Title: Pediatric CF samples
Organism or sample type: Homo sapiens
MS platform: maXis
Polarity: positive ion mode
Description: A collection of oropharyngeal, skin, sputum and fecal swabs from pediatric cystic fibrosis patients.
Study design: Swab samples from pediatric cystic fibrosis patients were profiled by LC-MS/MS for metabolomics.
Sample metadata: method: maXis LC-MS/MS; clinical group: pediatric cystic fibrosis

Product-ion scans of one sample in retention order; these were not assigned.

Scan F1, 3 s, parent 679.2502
#MZ	relative abundance
367.143	5
366.135	19
365.134	100
338.103	10
337.103	39

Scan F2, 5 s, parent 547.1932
#MZ	relative abundance
339.119	4
338.105	17
337.102	100
233.075	17

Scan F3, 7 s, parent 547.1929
#MZ	relative abundance
339.111	5
338.106	24
338.073	4
337.103	100
233.079	17

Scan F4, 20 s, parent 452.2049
#MZ	relative abundance
156.135	3
139.090	3
138.086	11
122.066	12
121.061	100

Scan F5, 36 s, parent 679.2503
#MZ	relative abundance
367.150	3
366.139	21
365.135	100
339.110	2
338.104	14
337.102	49

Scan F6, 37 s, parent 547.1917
#MZ	relative abundance
339.111	4
338.106	16
337.102	100
233.073	10

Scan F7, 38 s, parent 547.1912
#MZ	relative abundance
339.109	3
338.105	18
337.101	100
234.081	3
233.077	17

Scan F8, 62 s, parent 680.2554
#MZ	relative abundance
367.140	3
366.136	19
365.134	100
338.103	7
337.103	57

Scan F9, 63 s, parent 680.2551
#MZ	relative abundance
367.141	4
366.137	25
365.134	100
338.106	9
337.102	43

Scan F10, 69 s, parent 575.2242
#MZ	relative abundance
484.784	4
440.901	5
434.107	5
367.137	5
366.141	19
365.133	77
358.235	5
348.920	5
345.010	5
339.116	7
338.106	28
337.102	100
301.055	5
269.082	6
262.103	10
261.217	5
261.106	72
234.077	5
233.077	26

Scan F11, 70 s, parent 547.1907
#MZ	relative abundance
339.102	4
338.105	23
337.103	100
233.074	15

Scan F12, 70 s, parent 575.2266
#MZ	relative abundance
560.173	4
556.715	7
522.997	4
513.947	4
475.051	6
474.184	6
421.793	5
411.042	4
407.913	5
382.080	5
367.139	5
366.135	28
365.133	100
339.102	6
338.146	5
338.106	31
337.103	86
304.864	8
265.013	5
262.112	5
261.158	5
261.108	25
259.094	4
252.882	4
243.095	4
241.119	5
233.075	7

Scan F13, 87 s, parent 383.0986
#MZ	relative abundance
362.963	6
341.093	10
269.996	6
261.108	7
250.139	7
225.059	15
215.021	9
213.058	7
207.047	5
197.057	5
197.004	5
192.975	6
181.030	12
176.883	7
175.002	7
163.020	7
149.057	100
106.025	6
105.031	25

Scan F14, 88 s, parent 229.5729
#MZ	relative abundance
224.837	7
215.027	15
214.104	6
208.954	15
204.105	9
201.097	7
201.042	7
197.004	9
196.077	8
189.057	6
184.012	9
177.018	5
170.027	6
163.077	8
163.027	9
155.066	7
151.068	7
150.059	9
149.057	66
148.057	8
131.111	6
113.104	8
107.056	8
106.034	16
105.030	100

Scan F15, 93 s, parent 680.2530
#MZ	relative abundance
367.146	5
366.138	15
365.135	100
338.109	6
337.102	52

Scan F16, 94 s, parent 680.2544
#MZ	relative abundance
367.155	2
366.138	18
365.135	100
338.110	10
337.102	45

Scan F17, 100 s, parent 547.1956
#MZ	relative abundance
502.154	2
468.807	2
464.915	4
417.083	3
412.851	3
404.206	2
365.136	5
339.107	4
338.104	35
337.104	100
290.915	4
267.057	2
234.078	3
233.072	11

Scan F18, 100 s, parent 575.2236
#MZ	relative abundance
498.192	4
477.085	5
424.909	4
408.109	3
407.058	5
397.044	5
366.138	30
365.136	100
339.169	3
338.110	9
337.102	97
321.019	4
318.851	10
262.159	5
262.114	4
261.104	19
233.067	5
229.031	4
80.946	6

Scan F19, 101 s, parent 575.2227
#MZ	relative abundance
570.855	4
550.782	4
473.016	4
438.920	3
426.834	3
366.137	22
365.179	5
365.133	100
365.096	5
365.069	4
338.104	21
337.101	75
262.115	9
261.105	23
233.119	5
233.073	7
215.029	6
199.871	4
164.920	5
142.931	3

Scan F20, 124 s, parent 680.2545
#MZ	relative abundance
367.132	3
366.139	16
365.294	2
365.134	100
339.114	3
338.106	9
337.104	50

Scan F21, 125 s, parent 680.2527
#MZ	relative abundance
367.139	5
366.137	18
365.133	100
338.108	8
337.102	42

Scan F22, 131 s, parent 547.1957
#MZ	relative abundance
487.933	2
461.968	2
407.058	4
390.085	3
385.089	2
365.142	3
355.102	3
352.164	2
342.067	2
338.144	4
338.107	24
337.102	100
233.074	10
183.100	3
129.045	3

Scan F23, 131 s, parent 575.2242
#MZ	relative abundance
476.741	3
456.940	6
455.481	4
405.051	6
393.956	8
386.997	3
367.056	4
366.143	15
365.132	100
352.858	4
346.923	4
339.213	5
338.101	15
337.102	50
299.064	6
297.019	4
261.107	47
243.099	4
233.070	7
157.081	5

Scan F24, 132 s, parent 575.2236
#MZ	relative abundance
505.269	4
491.008	6
458.783	4
455.347	6
437.861	6
435.501	8
434.126	7
430.933	4
411.829	5
375.049	5
367.392	6
367.240	6
367.137	5
366.127	10
365.134	97
363.433	5
357.143	4
338.104	17
337.105	100
324.098	6
261.104	39
261.072	7
243.093	4
233.075	15
228.160	7
163.070	6

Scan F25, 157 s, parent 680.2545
#MZ	relative abundance
366.137	25
365.135	100
338.105	11
337.102	49

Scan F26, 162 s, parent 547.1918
#MZ	relative abundance
365.120	2
354.175	2
338.106	17
337.103	100
233.075	11
149.057	2

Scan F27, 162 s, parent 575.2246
#MZ	relative abundance
517.327	4
485.156	4
442.972	5
416.958	4
370.126	5
366.134	20
365.133	66
358.209	5
358.138	4
345.074	5
339.115	5
339.086	7
338.105	19
337.101	100
323.018	5
321.211	4
282.018	4
277.042	5
265.010	5
262.110	5
262.062	5
261.105	42
233.105	5
233.072	5
216.127	4
213.103	5
164.920	4
149.057	5

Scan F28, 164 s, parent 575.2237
#MZ	relative abundance
559.119	6
484.193	6
478.179	5
439.958	5
368.099	5
367.844	5
367.140	6
366.142	7
366.112	9
365.184	8
365.132	100
359.926	5
339.111	8
338.102	21
337.102	93
329.121	7
301.041	7
273.104	6
271.071	7
263.109	6
261.106	42
260.120	6
237.024	6
233.074	9
232.092	6
212.100	6
158.901	5
97.025	6

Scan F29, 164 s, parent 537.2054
#MZ	relative abundance
521.206	4
432.125	4
381.021	3
365.139	3
359.152	4
355.064	3
344.026	3
338.107	19
337.102	100
328.995	3
327.100	3
310.992	4
303.061	4
300.968	3
289.102	4
265.174	5
258.899	4
244.029	4
233.036	3
225.106	32
224.029	3
223.144	6
223.083	5
219.005	3
197.013	4
165.046	4
164.916	5
149.051	4

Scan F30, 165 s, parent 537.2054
#MZ	relative abundance
431.685	4
422.968	3
409.312	3
403.174	3
380.936	2
375.065	3
373.993	3
365.127	6
361.050	3
353.004	2
346.015	3
339.110	11
338.103	17
337.219	2
337.104	100
335.178	2
295.062	2
243.023	2
235.162	2
225.108	26
224.099	3
223.093	3
199.178	3
197.024	3
184.101	3
139.037	3
119.070	3
116.069	3

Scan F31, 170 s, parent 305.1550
#MZ	relative abundance
305.153	100
278.181	6
274.091	7
267.056	11
261.113	6
261.035	10
238.085	8
235.963	6
230.082	6
214.076	8
206.044	11
200.050	6
199.026	7
199.006	8
197.012	7
192.095	8
189.127	6
187.049	6
178.076	13
165.017	8
164.017	8
161.056	6
137.058	8
135.048	16
133.061	10
130.061	6
126.034	8
95.045	7

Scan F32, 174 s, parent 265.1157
#MZ	relative abundance
254.030	5
251.056	5
207.012	6
184.051	6
181.062	6
181.044	8
178.005	5
171.113	6
155.083	5
151.033	7
150.014	6
141.022	7
139.037	6
136.070	10
132.990	6
131.045	6
130.046	70
122.102	5
121.075	7
120.077	11
116.981	5
103.047	10
102.049	6
92.054	27
91.074	6
91.049	100
84.959	6
84.039	50

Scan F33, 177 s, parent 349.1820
#MZ	relative abundance
349.184	38
287.114	4
232.997	4
232.026	4
217.073	4
217.036	6
196.116	4
186.080	5
185.078	68
180.047	5
175.112	4
171.058	6
170.057	5
155.061	17
154.059	55
153.143	4
153.051	100
149.054	6
146.056	5
139.038	14
138.035	5
135.053	5
126.059	9
125.055	40
113.996	6
110.031	14
95.008	19
93.038	4

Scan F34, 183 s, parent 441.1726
#MZ	relative abundance
441.169	100
439.246	13
438.234	10
337.100	6
337.054	6
315.107	5
289.136	5
288.098	8
277.094	5
262.068	5
259.077	7
257.068	5
242.053	6
239.987	5
233.076	14
225.042	5
223.000	7
222.045	6
206.054	8
204.073	7
186.066	5
185.036	6
180.056	8
180.033	6
176.029	6
169.149	6
157.044	13
155.058	5

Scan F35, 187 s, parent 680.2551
#MZ	relative abundance
367.140	4
366.139	20
365.134	100
338.108	10
337.103	43

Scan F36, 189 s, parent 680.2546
#MZ	relative abundance
367.139	5
366.137	22
365.134	100
338.109	10
337.103	52

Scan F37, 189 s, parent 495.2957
#MZ	relative abundance
495.293	100
479.254	17
478.268	20
478.216	8
467.269	6
466.264	28
424.261	7
422.188	5
421.211	11
403.173	5
365.880	7
351.046	5
350.171	7
324.163	6
283.140	9
255.099	6
253.079	8
252.069	5
248.028	7
229.200	6
225.092	8
219.054	5
215.024	9
193.050	5
155.115	15
112.104	5
100.069	13
98.094	6

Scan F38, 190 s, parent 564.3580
#MZ	relative abundance
400.992	5
396.210	6
390.143	5
389.088	7
386.004	6
365.149	16
365.066	6
349.073	6
338.104	16
337.101	100
303.087	23
267.115	6
267.065	8
251.124	13
249.108	6
247.089	7
213.082	9
207.039	8
205.012	6
187.115	5
168.975	6
167.064	6
147.039	7
134.089	8
133.078	10
130.047	5
90.060	7
89.056	8

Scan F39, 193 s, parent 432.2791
#MZ	relative abundance
415.244	5
373.080	5
351.045	6
305.178	9
281.150	6
273.077	5
258.069	5
229.011	5
228.099	6
222.143	8
219.032	8
209.058	9
205.077	9
197.043	7
192.061	6
179.078	7
177.111	13
158.056	6
155.081	6
153.037	6
151.032	6
138.112	7
133.082	87
127.035	6
107.064	5
105.028	10
90.065	6
89.055	100

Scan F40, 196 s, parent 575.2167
#MZ	relative abundance
575.215	8
546.302	6
519.274	6
502.896	7
424.222	5
407.018	5
366.137	13
366.065	6
365.186	9
365.131	73
365.012	7
338.104	27
337.102	100
336.389	5
336.085	5
333.129	6
310.088	6
285.216	5
277.071	5
271.138	5
261.107	52
260.098	7
251.113	5
243.113	7
222.132	5
217.068	6
181.046	26
153.021	5

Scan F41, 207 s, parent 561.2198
#MZ	relative abundance
527.152	3
524.092	3
406.150	3
405.146	9
389.133	8
388.130	17
387.131	88
371.148	3
338.105	4
337.103	26
329.113	3
327.115	4
324.083	3
323.145	5
267.075	4
250.067	5
249.062	100
233.085	3
233.062	3
232.060	3
231.052	39
219.094	3
213.040	16
181.046	3
177.112	3
167.063	5
163.071	4
133.084	12

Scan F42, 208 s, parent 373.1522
#MZ	relative abundance
353.200	9
337.119	9
331.134	9
294.085	9
249.060	38
233.086	13
231.053	100
229.084	9
224.031	9
222.105	14
217.079	18
216.078	15
215.039	15
213.040	41
202.089	13
197.072	15
195.034	12
193.034	10
185.055	12
177.055	20
175.074	11
171.006	9
159.027	10
149.060	24
138.999	18
137.092	10
131.079	9
105.027	12

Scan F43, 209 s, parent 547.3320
#MZ	relative abundance
472.289	3
438.436	3
402.168	3
387.101	3
366.135	4
350.119	3
349.172	3
339.126	4
338.107	21
337.104	100
323.167	4
322.131	4
307.152	4
307.123	4
277.118	3
276.059	4
233.074	16
227.073	3
225.067	4
189.079	3
177.111	10
153.045	3
149.060	3
134.088	3
133.081	25
115.082	3
89.055	18
87.038	6

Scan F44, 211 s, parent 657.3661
#MZ	relative abundance
657.364	100
655.335	4
654.384	3
648.381	4
563.188	3
535.132	3
501.055	3
482.076	4
480.521	3
468.781	4
437.180	3
412.129	3
374.993	3
373.150	4
371.103	3
370.660	5
340.106	4
339.116	8
337.099	8
327.033	3
310.167	3
309.156	3
267.153	4
265.133	4
255.136	4
189.083	3
177.111	3
149.059	3

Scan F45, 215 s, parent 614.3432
#MZ	relative abundance
614.343	100
611.340	11
453.110	9
417.150	26
400.109	17
369.214	17
367.153	20
365.137	21
338.107	12
337.102	15
319.040	9
313.108	9
310.170	11
297.172	10
287.108	8
285.203	8
279.111	7
269.153	14
268.173	9
267.154	40
250.113	11
249.108	23
235.138	16
234.049	8
219.130	9
209.086	8
199.113	8
181.053	11

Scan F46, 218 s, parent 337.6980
#MZ	relative abundance
318.179	25
315.146	100
306.062	29
293.138	44
263.117	24
262.122	39
256.080	23
256.046	23
252.998	25
251.078	56
249.114	60
243.113	26
240.109	73
231.095	28
225.103	26
201.084	38
199.044	24
192.099	26
185.046	29
174.067	42
152.135	25
150.967	31
149.056	33
137.093	26
133.082	36
120.073	29
89.057	60
80.045	25

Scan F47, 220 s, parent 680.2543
#MZ	relative abundance
367.135	3
366.137	22
365.134	100
338.107	11
337.102	47

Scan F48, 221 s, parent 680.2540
#MZ	relative abundance
366.137	21
365.134	100
338.107	7
337.102	54
133.083	4

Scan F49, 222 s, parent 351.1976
#MZ	relative abundance
349.154	57
332.982	35
317.168	37
309.196	35
283.041	40
270.062	53
215.103	51
205.116	42
197.008	35
196.092	70
193.054	37
187.077	56
181.048	40
178.113	44
174.998	35
167.073	40
166.080	42
166.052	34
160.040	100
156.042	46
144.068	36
137.143	36
135.005	39
133.082	96
133.061	37
131.081	34
111.076	44
105.031	41

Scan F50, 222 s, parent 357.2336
#MZ	relative abundance
355.289	18
355.211	9
355.120	12
339.184	12
337.176	15
332.216	14
315.152	15
306.150	14
243.140	15
239.064	9
233.066	13
221.135	12
216.024	9
215.021	10
211.176	9
196.087	11
177.108	18
163.072	100
157.083	9
141.088	8
139.107	8
133.084	17
125.089	9
105.072	9
105.053	9
105.028	97
91.051	10
73.025	12

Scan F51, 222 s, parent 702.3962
#MZ	relative abundance
702.398	100
622.325	2
594.638	2
585.533	2
563.182	5
562.989	3
528.189	2
480.515	3
449.119	2
443.221	3
432.258	2
421.172	3
401.204	3
391.160	4
389.043	3
388.199	2
385.218	2
382.181	4
381.016	2
367.074	3
365.131	14
355.001	3
337.103	3
254.081	2
195.101	4
167.066	2
163.073	3
133.030	3
